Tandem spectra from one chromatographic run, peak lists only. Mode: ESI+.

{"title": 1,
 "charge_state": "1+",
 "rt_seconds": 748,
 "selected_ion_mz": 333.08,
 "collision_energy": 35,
 "mass": [289.16,247.23,271.12,171.06],
 "abundance": [1.00,0.05,0.05,0.04]}

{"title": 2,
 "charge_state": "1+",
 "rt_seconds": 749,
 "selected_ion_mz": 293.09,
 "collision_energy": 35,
 "mass": [275.10,231.04,247.26,127.11,171.02],
 "abundance": [1.00,0.10,0.05,0.05,0.04]}

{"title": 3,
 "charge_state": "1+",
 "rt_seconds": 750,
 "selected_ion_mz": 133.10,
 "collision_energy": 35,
 "mass": [87.04,86.14,88.09],
 "abundance": [1.00,0.20,0.04]}

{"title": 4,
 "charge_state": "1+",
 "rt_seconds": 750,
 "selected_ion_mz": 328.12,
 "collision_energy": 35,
 "mass": [310.81,293.06,275.19,249.08],
 "abundance": [1.00,0.41,0.06,0.05]}

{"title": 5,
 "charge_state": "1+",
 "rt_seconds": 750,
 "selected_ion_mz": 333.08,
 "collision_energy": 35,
 "mass": [289.18,247.19,271.19,171.21],
 "abundance": [1.00,0.06,0.05,0.04]}

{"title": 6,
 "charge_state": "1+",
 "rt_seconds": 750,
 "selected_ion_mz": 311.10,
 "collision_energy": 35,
 "mass": [292.99,275.09],
 "abundance": [1.00,0.26]}

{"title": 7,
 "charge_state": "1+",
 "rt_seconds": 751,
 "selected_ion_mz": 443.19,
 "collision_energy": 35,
 "mass": [133.06,292.94,310.95,275.21],
 "abundance": [1.00,0.21,0.13,0.12]}

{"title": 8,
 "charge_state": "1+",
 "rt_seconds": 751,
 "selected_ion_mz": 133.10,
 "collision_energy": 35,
 "mass": [87.04,86.12,87.98],
 "abundance": [1.00,0.18,0.05]}

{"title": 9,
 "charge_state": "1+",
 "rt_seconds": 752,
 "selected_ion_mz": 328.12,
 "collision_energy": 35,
 "mass": [310.86,293.02,275.19,249.02],
 "abundance": [1.00,0.40,0.06,0.05]}

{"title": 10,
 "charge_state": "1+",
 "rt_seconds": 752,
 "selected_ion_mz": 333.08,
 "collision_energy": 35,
 "mass": [289.17,171.10,271.11,247.13],
 "abundance": [1.00,0.06,0.05,0.05]}

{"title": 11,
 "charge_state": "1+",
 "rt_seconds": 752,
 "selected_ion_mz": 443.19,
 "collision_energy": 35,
 "mass": [133.03,292.99,275.08,310.92,132.34],
 "abundance": [1.00,0.22,0.19,0.14,0.05]}

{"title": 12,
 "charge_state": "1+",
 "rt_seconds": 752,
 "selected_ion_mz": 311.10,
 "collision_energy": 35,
 "mass": [292.97,275.08],
 "abundance": [1.00,0.26]}

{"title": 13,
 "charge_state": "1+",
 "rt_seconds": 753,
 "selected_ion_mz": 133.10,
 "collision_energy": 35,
 "mass": [87.00,86.05,88.02],
 "abundance": [1.00,0.16,0.04]}

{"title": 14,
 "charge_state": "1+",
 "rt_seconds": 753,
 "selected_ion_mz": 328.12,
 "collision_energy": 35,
 "mass": [310.91,292.95,275.19,166.18,248.99],
 "abundance": [1.00,0.43,0.06,0.05,0.04]}

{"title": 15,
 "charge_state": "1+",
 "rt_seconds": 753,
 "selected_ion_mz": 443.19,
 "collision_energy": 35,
 "mass": [133.09,292.92,310.92,275.13,132.41],
 "abundance": [1.00,0.22,0.18,0.17,0.08]}

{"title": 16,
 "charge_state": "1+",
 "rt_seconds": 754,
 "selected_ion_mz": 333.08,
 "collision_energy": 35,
 "mass": [289.17,171.08,271.20,247.20],
 "abundance": [1.00,0.10,0.06,0.06]}

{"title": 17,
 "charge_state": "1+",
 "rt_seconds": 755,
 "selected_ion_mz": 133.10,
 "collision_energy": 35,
 "mass": [87.04,86.17,88.03],
 "abundance": [1.00,0.20,0.04]}

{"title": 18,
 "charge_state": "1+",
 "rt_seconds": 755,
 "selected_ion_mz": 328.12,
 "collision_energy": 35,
 "mass": [310.89,292.99,166.09,275.08],
 "abundance": [1.00,0.43,0.07,0.06]}

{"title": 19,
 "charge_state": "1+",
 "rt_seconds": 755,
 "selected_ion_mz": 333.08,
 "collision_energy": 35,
 "mass": [289.16,171.12,247.16,271.15],
 "abundance": [1.00,0.10,0.05,0.05]}

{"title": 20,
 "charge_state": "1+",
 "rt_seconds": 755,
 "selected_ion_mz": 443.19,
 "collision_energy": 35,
 "mass": [133.04,292.98,310.91,275.15],
 "abundance": [1.00,0.23,0.16,0.15]}

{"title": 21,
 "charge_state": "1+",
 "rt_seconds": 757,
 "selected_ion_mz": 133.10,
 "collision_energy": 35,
 "mass": [87.03,86.08,88.10],
 "abundance": [1.00,0.18,0.04]}

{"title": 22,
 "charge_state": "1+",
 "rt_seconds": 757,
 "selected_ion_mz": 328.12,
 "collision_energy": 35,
 "mass": [310.84,293.00,275.19,166.07],
 "abundance": [1.00,0.40,0.07,0.05]}

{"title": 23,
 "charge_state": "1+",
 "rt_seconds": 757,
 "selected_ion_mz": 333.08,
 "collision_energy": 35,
 "mass": [289.14,171.14,247.22,271.14],
 "abundance": [1.00,0.07,0.06,0.05]}

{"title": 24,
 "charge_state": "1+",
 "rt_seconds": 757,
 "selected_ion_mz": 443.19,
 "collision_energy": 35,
 "mass": [133.11,293.07,310.85,275.16,132.20],
 "abundance": [1.00,0.19,0.18,0.18,0.04]}

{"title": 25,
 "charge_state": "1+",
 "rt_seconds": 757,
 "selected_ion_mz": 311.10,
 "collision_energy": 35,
 "mass": [292.96,275.20],
 "abundance": [1.00,0.26]}

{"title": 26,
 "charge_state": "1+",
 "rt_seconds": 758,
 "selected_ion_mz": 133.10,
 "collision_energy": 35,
 "mass": [87.00,86.03,88.11],
 "abundance": [1.00,0.17,0.04]}

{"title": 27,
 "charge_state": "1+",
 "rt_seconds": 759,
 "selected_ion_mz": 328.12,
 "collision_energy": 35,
 "mass": [310.93,293.01,275.13],
 "abundance": [1.00,0.43,0.07]}

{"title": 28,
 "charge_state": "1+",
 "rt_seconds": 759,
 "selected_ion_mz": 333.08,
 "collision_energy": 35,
 "mass": [289.11,247.13,271.12,171.16],
 "abundance": [1.00,0.05,0.05,0.04]}

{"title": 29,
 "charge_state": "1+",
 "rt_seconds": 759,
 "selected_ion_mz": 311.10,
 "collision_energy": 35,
 "mass": [292.98,275.23],
 "abundance": [1.00,0.27]}

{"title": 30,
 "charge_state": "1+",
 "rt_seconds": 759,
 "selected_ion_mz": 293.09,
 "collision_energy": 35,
 "mass": [275.12,231.03,127.07,171.06],
 "abundance": [1.00,0.09,0.04,0.04]}

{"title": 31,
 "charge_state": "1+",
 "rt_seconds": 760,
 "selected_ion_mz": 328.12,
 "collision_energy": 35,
 "mass": [310.91,292.98,275.14],
 "abundance": [1.00,0.36,0.05]}

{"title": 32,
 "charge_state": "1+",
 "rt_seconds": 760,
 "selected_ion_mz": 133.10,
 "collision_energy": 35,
 "mass": [87.03],
 "abundance": [1.00]}

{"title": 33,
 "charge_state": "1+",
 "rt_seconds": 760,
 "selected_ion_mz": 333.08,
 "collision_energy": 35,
 "mass": [289.20,171.19,271.11,247.15],
 "abundance": [1.00,0.06,0.06,0.05]}

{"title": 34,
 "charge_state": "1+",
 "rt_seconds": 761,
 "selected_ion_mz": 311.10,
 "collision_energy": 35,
 "mass": [292.99,275.14],
 "abundance": [1.00,0.27]}

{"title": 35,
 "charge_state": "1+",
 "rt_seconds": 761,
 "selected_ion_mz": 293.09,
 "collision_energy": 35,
 "mass": [275.13,231.02,127.08,171.15],
 "abundance": [1.00,0.09,0.04,0.03]}

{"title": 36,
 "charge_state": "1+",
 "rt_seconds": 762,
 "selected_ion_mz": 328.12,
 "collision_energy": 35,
 "mass": [310.87,293.03,275.08,166.07],
 "abundance": [1.00,0.34,0.05,0.04]}

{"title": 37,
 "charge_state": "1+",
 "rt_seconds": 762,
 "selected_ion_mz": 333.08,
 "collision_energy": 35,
 "mass": [289.16,171.06,247.24,271.11],
 "abundance": [1.00,0.13,0.06,0.05]}

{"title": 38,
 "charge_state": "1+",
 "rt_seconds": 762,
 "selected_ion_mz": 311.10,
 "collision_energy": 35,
 "mass": [292.99,275.10],
 "abundance": [1.00,0.24]}

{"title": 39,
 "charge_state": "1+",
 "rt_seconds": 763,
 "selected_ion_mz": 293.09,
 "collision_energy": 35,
 "mass": [275.10,231.00,247.03,126.99,171.08],
 "abundance": [1.00,0.08,0.05,0.04,0.04]}

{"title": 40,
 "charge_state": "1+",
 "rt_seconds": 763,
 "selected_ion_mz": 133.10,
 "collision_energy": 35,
 "mass": [87.01],
 "abundance": [1.00]}

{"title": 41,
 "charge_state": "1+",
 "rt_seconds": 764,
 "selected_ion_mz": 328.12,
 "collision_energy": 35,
 "mass": [310.90,293.00,166.06,275.07],
 "abundance": [1.00,0.36,0.08,0.04]}

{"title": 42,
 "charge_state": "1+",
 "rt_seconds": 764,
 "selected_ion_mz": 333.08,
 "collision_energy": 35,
 "mass": [289.17,171.06,247.13,271.11],
 "abundance": [1.00,0.24,0.05,0.05]}

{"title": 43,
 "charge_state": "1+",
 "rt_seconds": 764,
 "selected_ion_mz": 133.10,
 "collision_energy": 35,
 "mass": [87.02],
 "abundance": [1.00]}

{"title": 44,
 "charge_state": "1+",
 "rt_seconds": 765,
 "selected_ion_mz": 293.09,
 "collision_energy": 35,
 "mass": [275.10,247.10,231.06,171.15,127.04,284.03],
 "abundance": [1.00,0.13,0.08,0.04,0.04,0.03]}

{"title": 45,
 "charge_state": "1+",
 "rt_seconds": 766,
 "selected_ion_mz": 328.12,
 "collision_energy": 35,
 "mass": [310.91,292.99,166.12,275.07],
 "abundance": [1.00,0.39,0.12,0.04]}

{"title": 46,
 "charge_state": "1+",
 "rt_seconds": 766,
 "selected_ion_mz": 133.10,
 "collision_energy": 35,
 "mass": [87.02],
 "abundance": [1.00]}

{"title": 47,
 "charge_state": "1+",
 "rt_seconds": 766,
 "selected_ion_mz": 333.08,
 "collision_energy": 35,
 "mass": [289.15,171.13,271.23,247.17],
 "abundance": [1.00,0.29,0.05,0.05]}

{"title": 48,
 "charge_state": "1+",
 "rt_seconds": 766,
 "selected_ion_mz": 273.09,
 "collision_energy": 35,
 "mass": [141.07,140.15],
 "abundance": [1.00,0.25]}

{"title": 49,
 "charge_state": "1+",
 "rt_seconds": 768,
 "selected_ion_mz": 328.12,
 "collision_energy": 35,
 "mass": [310.89,293.04,166.14,275.10],
 "abundance": [1.00,0.42,0.16,0.06]}

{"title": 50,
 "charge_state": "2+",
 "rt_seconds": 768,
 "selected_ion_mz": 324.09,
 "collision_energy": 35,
 "mass": [258.95,387.21,131.04,314.96,517.20,386.21,516.19,292.00,557.21,427.19],
 "abundance": [1.00,0.77,0.71,0.63,0.52,0.34,0.32,0.27,0.12,0.10]}

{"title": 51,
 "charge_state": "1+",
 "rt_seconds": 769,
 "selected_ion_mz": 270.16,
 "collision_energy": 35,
 "mass": [253.03,252.42,138.17],
 "abundance": [1.00,0.20,0.10]}

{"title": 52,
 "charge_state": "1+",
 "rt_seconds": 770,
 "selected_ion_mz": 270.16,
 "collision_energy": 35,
 "mass": [253.04,252.42,138.09],
 "abundance": [1.00,0.14,0.04]}

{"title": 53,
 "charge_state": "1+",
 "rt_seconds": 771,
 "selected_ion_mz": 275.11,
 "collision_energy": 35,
 "mass": [257.16,231.13,131.10,171.02,153.05,185.14,229.01,141.02,113.09,169.23],
 "abundance": [1.00,0.16,0.10,0.10,0.08,0.07,0.06,0.05,0.05,0.04]}

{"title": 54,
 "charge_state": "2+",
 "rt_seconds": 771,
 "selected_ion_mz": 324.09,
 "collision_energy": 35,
 "mass": [258.92,387.21,131.05,315.01,517.16,386.31,516.25,291.99,557.30,427.19],
 "abundance": [1.00,0.79,0.76,0.67,0.45,0.39,0.29,0.25,0.11,0.11]}

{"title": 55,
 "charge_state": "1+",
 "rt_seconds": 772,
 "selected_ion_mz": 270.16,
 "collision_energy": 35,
 "mass": [252.96],
 "abundance": [1.00]}

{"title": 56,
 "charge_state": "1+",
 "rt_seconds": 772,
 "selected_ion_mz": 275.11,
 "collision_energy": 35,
 "mass": [257.17,185.14,231.18,153.18,131.07,196.22,171.01,228.93,256.55,140.93],
 "abundance": [1.00,0.18,0.16,0.14,0.14,0.11,0.10,0.09,0.08,0.07]}

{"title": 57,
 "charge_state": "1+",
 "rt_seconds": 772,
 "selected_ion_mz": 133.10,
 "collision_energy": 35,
 "mass": [86.98],
 "abundance": [1.00]}

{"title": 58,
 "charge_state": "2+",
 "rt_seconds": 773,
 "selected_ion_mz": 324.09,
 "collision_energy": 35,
 "mass": [258.95,387.15,131.01,314.99,517.18,386.20,291.92,516.26,557.29,130.23],
 "abundance": [1.00,0.77,0.67,0.57,0.51,0.39,0.26,0.26,0.10,0.09]}

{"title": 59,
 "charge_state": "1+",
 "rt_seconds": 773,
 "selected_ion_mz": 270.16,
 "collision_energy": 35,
 "mass": [252.93,151.10],
 "abundance": [1.00,0.03]}

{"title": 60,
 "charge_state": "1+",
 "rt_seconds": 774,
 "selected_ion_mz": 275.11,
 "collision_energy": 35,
 "mass": [257.08,231.18,185.22,261.34,258.17,171.12,153.09,131.09,196.15,265.90],
 "abundance": [1.00,0.17,0.11,0.10,0.10,0.08,0.08,0.07,0.07,0.07]}

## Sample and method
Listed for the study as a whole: Medicago truncatula, blank sample
Acquired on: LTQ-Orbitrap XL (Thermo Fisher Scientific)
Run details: cultivar: Jemalong A17; tissue: shoot; treatment: 15N-labeled; organism: Medicago truncatula
Dataset: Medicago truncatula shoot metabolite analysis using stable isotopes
